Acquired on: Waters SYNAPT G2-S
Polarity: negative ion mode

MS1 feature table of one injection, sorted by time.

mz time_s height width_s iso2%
313.104 79 8.8e2 16 -
130.966 79 5.6e2 36 -
151.001 79 5.3e2 21 -
123.009 79 5.1e2 16 -
254.915 79 5.0e2 28 -
386.071 79 3.3e2 16 -
172.062 79 2.9e2 36 -
186.929 82 7.5e2 40 -
218.989 82 6.3e2 25 -
326.963 82 4.3e2 31 -
229.119 82 4.2e2 15 -
393.005 82 3.6e2 21 -
173.082 82 3.5e2 25 -
333.985 82 2.8e2 23 -
101.941 82 2.6e2 31 -
323.924 82 1.9e2 31 -
264.993 82 1.7e2 25 -
136.040 87 6.7e2 20 -
381.039 87 5.3e2 12 -
348.952 87 4.9e2 36 -
273.941 87 4.8e2 40 -
274.949 87 4.2e2 48 -
380.052 87 2.7e2 25 -
135.030 91 9.5e2 25 -
212.053 91 8.5e2 12 -
103.040 91 6.4e2 36 -
250.039 91 5.2e2 20 -
146.962 91 4.0e2 36 -
389.011 91 3.1e2 15 -
206.976 91 2.7e2 33 -
319.067 94 8.3e2 23 -
311.088 94 6.8e2 32 -
171.028 94 5.6e2 28 -
197.007 94 5.3e2 23 -
112.986 99 8.2e2 40 -
240.051 99 7.7e2 20 -
341.049 99 6.5e2 16 -
258.977 99 4.5e2 61 -
333.962 99 3.0e2 15 -
235.926 99 2.4e2 31 -
211.022 102 7.8e2 20 -
145.931 102 7.2e2 40 -
378.101 102 6.8e2 20 -
202.071 102 6.6e2 23 -
239.901 102 4.2e2 28 -
293.076 107 7.5e2 25 -
183.030 107 7.3e2 25 -
151.003 107 7.1e2 20 -
117.056 110 9.3e2 20 -
294.064 110 8.1e2 13 -
287.039 110 7.0e2 25 -
127.040 115 8.1e2 24 -
413.094 115 6.7e2 24 -
259.986 115 4.7e2 20 -
433.136 115 4.4e2 29 -
387.092 119 7.5e2 20 -
559.074 122 6.1e2 29 -
187.098 122 5.9e2 20 -
417.139 127 7.2e2 45 -
402.149 131 7.9e2 57 -
261.135 136 9.0e2 20 -
389.145 136 6.6e2 45 -
433.170 139 8.4e2 29 -
332.116 139 8.1e2 40 -
391.161 139 8.0e2 42 -
330.137 144 8.3e2 29 -
459.186 144 7.4e2 29 -
103.004 144 7.0e2 65 -
307.120 144 6.0e2 29 -
257.103 144 5.1e2 41 -
429.175 151 8.3e2 29 -
153.092 151 8.1e2 24 -
331.139 151 7.6e2 29 -
333.154 151 6.9e2 25 -
331.091 156 9.1e2 17 -
203.129 156 8.6e2 17 -
443.190 159 8.9e2 49 -
183.103 159 8.0e2 57 -
461.201 159 5.5e2 85 -
169.087 164 6.4e2 45 -
495.184 168 3.7e2 40 -
419.192 184 9.6e2 20 -
287.149 184 9.4e2 33 -
427.160 184 6.6e2 61 -
173.010 184 5.5e2 25 -
415.159 184 5.0e2 45 -
473.200 184 4.0e2 41 -
441.176 192 7.8e2 77 -
494.167 192 7.3e2 45 -
186.930 192 6.1e2 40 -
246.039 192 4.8e2 32 -
311.113 192 3.3e2 33 -
471.186 196 6.7e2 32 -
473.099 196 6.1e2 23 -
229.108 196 5.7e2 65 -
149.061 196 4.8e2 28 -
273.171 196 3.3e2 16 -
347.129 196 2.5e2 53 -
451.122 201 9.1e2 20 -
425.144 201 8.6e2 28 -
223.098 201 7.8e2 23 -
233.043 201 7.6e2 28 -
433.171 201 6.4e2 33 -
251.092 201 4.8e2 48 -
167.072 204 9.2e2 16 -
461.160 204 3.7e2 28 -
215.018 204 2.7e2 20 -
149.908 204 2.5e2 76 -
429.176 208 9.6e2 32 -
515.211 208 5.3e2 40 -
445.190 208 4.8e2 23 -
318.138 208 4.4e2 40 -
295.120 208 3.7e2 41 -
425.180 212 9.1e2 20 -
453.138 212 7.1e2 61 -
163.074 212 5.7e2 28 -
334.133 212 5.3e2 44 -
330.006 212 5.0e2 20 -
271.155 212 5.0e2 48 -
386.163 212 3.3e2 33 -
407.188 212 3.2e2 43 -
131.037 216 7.2e2 16 -
316.122 221 5.1e2 68 -
146.937 221 3.6e2 63 -
151.076 221 2.8e2 40 -
301.168 221 2.8e2 36 -
158.978 221 2.3e2 36 -
171.103 224 8.5e2 44 -
305.101 229 4.8e2 32 -
441.139 229 3.6e2 36 -
352.853 229 2.8e2 20 -
235.096 232 6.2e2 28 -
181.087 232 5.1e2 20 -
499.217 232 3.7e2 20 -
297.132 232 3.6e2 28 -
251.090 232 2.7e2 35 -
206.972 232 2.1e2 53 -
483.185 236 5.8e2 28 -
311.149 236 3.2e2 25 -
150.916 236 2.6e2 60 -
261.074 236 2.3e2 44 -
213.113 240 9.3e2 25 -
407.849 240 2.4e2 40 -
269.138 240 2.1e2 25 -
322.134 244 6.1e2 16 -
180.913 244 1.9e2 53 -
154.947 244 1.7e2 28 -
452.922 249 3.4e2 56 -
397.859 249 3.3e2 73 -
271.874 249 2.0e2 48 -
469.170 252 8.9e2 20 -
539.247 252 8.5e2 31 -
223.097 252 6.9e2 21 -
543.171 252 6.0e2 13 -
254.916 252 3.7e2 49 -
190.928 252 3.7e2 28 -
322.913 252 3.1e2 25 -
365.887 252 2.8e2 43 -
240.904 252 2.3e2 31 -
271.050 257 8.9e2 12 -
345.054 257 7.8e2 20 -
356.116 257 4.5e2 33 -
237.908 257 1.9e2 23 -
162.893 257 1.6e2 35 -
479.191 260 6.7e2 12 -
384.934 260 6.1e2 28 -
310.930 260 6.0e2 157 -
421.109 260 5.5e2 36 -
497.239 260 4.5e2 20 -
588.893 260 2.3e2 31 -
371.900 260 1.8e2 35 -
445.187 264 2.9e2 33 -
128.035 268 9.5e2 25 -
489.139 268 7.8e2 20 -
329.106 268 7.5e2 28 -
471.186 268 6.1e2 20 -
359.132 268 4.8e2 28 -
185.118 272 9.3e2 20 -
320.153 272 7.0e2 20 -
111.009 272 5.3e2 23 -
334.132 277 9.3e2 28 -
415.158 277 7.2e2 32 -
407.135 277 5.2e2 32 -
273.170 277 4.5e2 56 -
361.187 277 2.5e2 48 -
521.123 277 2.3e2 43 -
603.195 280 6.8e2 33 -
482.247 280 3.2e2 33 -
455.157 280 2.6e2 32 -
166.910 280 1.8e2 79 -
495.183 285 2.2e2 44 -
549.117 288 7.3e2 32 -
186.930 288 4.1e2 20 -
254.916 288 3.7e2 28 -
183.103 292 5.9e2 23 -
175.959 292 3.0e2 71 -
181.123 292 2.5e2 28 -
443.864 292 2.3e2 44 -
205.088 297 7.2e2 16 -
304.913 297 5.7e2 40 -
